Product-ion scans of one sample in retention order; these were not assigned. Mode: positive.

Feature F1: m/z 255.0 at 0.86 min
(53.1,248)
(98.4,276)
(119.6,265)
(120.3,260)
(121.0,458)
(137.2,260)
(157.9,248)
(165.9,270)
(170.1,260)
(177.2,248)
(180.3,276)
(180.9,298)
(183.9,287)
(187.9,265)
(190.0,292)
(194.9,265)
(198.9,657)
(200.9,364)
(200.9,248)
(208.9,651)
(216.9,486)
(217.0,265)
(218.9,469)
(234.9,806)
(235.9,441)
(237.9,287)
(253.0,999)
(255.0,315)

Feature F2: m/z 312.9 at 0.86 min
(64.9,214)
(139.9,275)
(140.3,229)
(157.1,194)
(170.3,296)
(177.4,194)
(205.9,301)
(211.4,260)
(214.9,209)
(225.4,270)
(253.9,229)
(258.9,326)
(260.9,229)
(264.4,235)
(265.4,321)
(269.0,224)
(269.9,265)
(276.9,999)
(277.9,367)
(282.9,219)
(288.9,285)
(288.9,219)
(294.9,719)
(295.0,219)
(295.9,296)
(303.9,316)
(308.9,204)
(313.0,199)

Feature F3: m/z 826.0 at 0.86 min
(274.9,361)
(336.9,176)
(337.9,277)
(357.9,319)
(361.2,160)
(442.0,201)
(450.0,319)
(454.0,252)
(455.9,193)
(468.9,252)
(469.9,302)
(516.8,285)
(543.0,269)
(609.9,294)
(632.7,344)
(656.0,336)
(673.9,269)
(693.9,420)
(694.7,302)
(702.3,109)
(706.4,92)
(709.7,235)
(753.7,260)
(813.5,42)
(822.0,260)
(826.0,999)
(826.1,235)

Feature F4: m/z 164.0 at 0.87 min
(89.0,498)
(97.0,174)
(98.0,518)
(99.9,287)
(102.0,299)
(107.0,445)
(107.5,239)
(109.0,202)
(112.0,202)
(115.5,239)
(116.0,279)
(116.5,182)
(116.9,307)
(121.0,174)
(125.0,558)
(126.0,186)
(134.0,999)
(134.5,311)
(134.9,263)
(135.4,222)
(136.9,230)
(138.9,194)
(143.0,477)
(143.5,222)
(145.9,186)
(147.0,206)
(155.0,259)
(157.0,190)

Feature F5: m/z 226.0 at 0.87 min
(102.1,428)
(114.0,227)
(121.0,680)
(134.1,302)
(134.9,311)
(139.0,512)
(140.7,84)
(144.9,512)
(148.9,353)
(157.0,999)
(163.9,336)
(167.0,252)
(175.0,411)
(176.0,487)
(178.1,210)
(185.0,378)
(196.9,277)
(197.9,353)

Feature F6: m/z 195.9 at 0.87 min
(61.5,176)
(62.9,288)
(68.1,208)
(88.1,312)
(104.9,296)
(109.0,208)
(116.9,336)
(118.9,384)
(121.0,304)
(122.0,431)
(123.9,400)
(134.9,168)
(136.9,272)
(137.0,352)
(139.0,847)
(139.0,168)
(139.9,392)
(157.0,999)
(165.1,160)
(167.2,328)
(171.0,400)
(173.0,352)
(175.0,623)
(176.0,440)
(176.9,424)
(178.9,280)
(189.0,352)
(193.0,360)

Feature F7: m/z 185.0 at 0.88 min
(70.8,171)
(89.0,192)
(89.5,168)
(98.0,196)
(98.0,192)
(100.9,140)
(103.0,168)
(107.0,510)
(108.0,175)
(109.0,154)
(116.0,713)
(120.9,189)
(125.0,999)
(125.5,227)
(125.9,171)
(134.0,580)
(134.5,245)
(138.9,185)
(139.0,157)
(143.0,178)
(143.5,185)
(144.0,213)
(157.0,171)
(158.9,182)
(159.3,161)
(162.0,154)
(164.0,189)
(175.0,157)

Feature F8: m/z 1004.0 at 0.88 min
(126.5,47)
(344.3,500)
(359.5,217)
(376.6,519)
(495.5,575)
(563.9,189)
(601.9,236)
(622.2,405)
(752.0,368)
(793.9,575)
(899.0,565)
(916.6,405)
(944.0,490)
(944.0,339)
(944.2,575)
(945.0,236)
(946.0,999)
(955.6,405)
(964.0,122)
(990.0,226)
(999.1,189)

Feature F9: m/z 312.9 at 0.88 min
(134.2,246)
(167.9,262)
(171.0,187)
(206.9,299)
(208.9,198)
(212.9,192)
(216.9,267)
(227.9,214)
(228.1,256)
(232.9,171)
(237.9,214)
(250.9,235)
(252.9,272)
(258.9,278)
(259.9,262)
(264.9,582)
(269.9,315)
(276.9,999)
(277.9,251)
(278.9,203)
(282.9,230)
(286.4,208)
(286.9,208)
(287.9,203)
(294.9,401)
(296.9,422)
(300.4,262)
(312.9,283)

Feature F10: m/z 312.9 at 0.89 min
(98.6,241)
(110.4,251)
(112.8,236)
(125.7,221)
(130.9,256)
(135.0,221)
(157.0,226)
(158.9,379)
(159.5,231)
(206.9,231)
(222.9,266)
(225.9,271)
(233.4,236)
(238.9,226)
(242.9,285)
(247.8,290)
(258.9,463)
(264.9,374)
(266.8,280)
(269.9,320)
(276.9,532)
(278.9,261)
(294.9,999)
(295.9,418)
(296.9,251)
(300.4,231)
(306.9,231)
(312.9,295)

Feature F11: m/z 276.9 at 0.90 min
(50.8,365)
(61.0,417)
(118.9,339)
(130.9,365)
(134.9,643)
(153.0,382)
(162.9,521)
(164.7,382)
(165.9,330)
(178.9,400)
(180.9,408)
(182.9,513)
(193.9,434)
(194.9,434)
(198.9,999)
(199.0,660)
(199.5,356)
(203.2,391)
(206.0,365)
(216.9,547)
(225.3,443)
(235.0,686)
(235.0,756)
(242.9,408)
(244.9,417)
(248.9,417)
(255.0,426)
(270.9,417)

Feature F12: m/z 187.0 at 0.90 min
(68.8,404)
(89.0,563)
(92.6,468)
(98.0,457)
(99.0,510)
(108.5,617)
(117.9,680)
(121.0,489)
(122.9,829)
(125.0,680)
(125.5,584)
(125.5,595)
(126.0,999)
(134.0,542)
(134.9,468)
(135.0,500)
(135.0,574)
(138.9,383)
(140.5,393)
(141.0,531)
(143.0,521)
(143.5,574)
(154.5,563)
(157.0,595)
(159.0,584)
(160.9,680)
(169.1,500)
(175.0,425)

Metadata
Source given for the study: Actinomyces
MS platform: maXis
Data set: ICBG Stuffs Upload
Keywords: proteomics
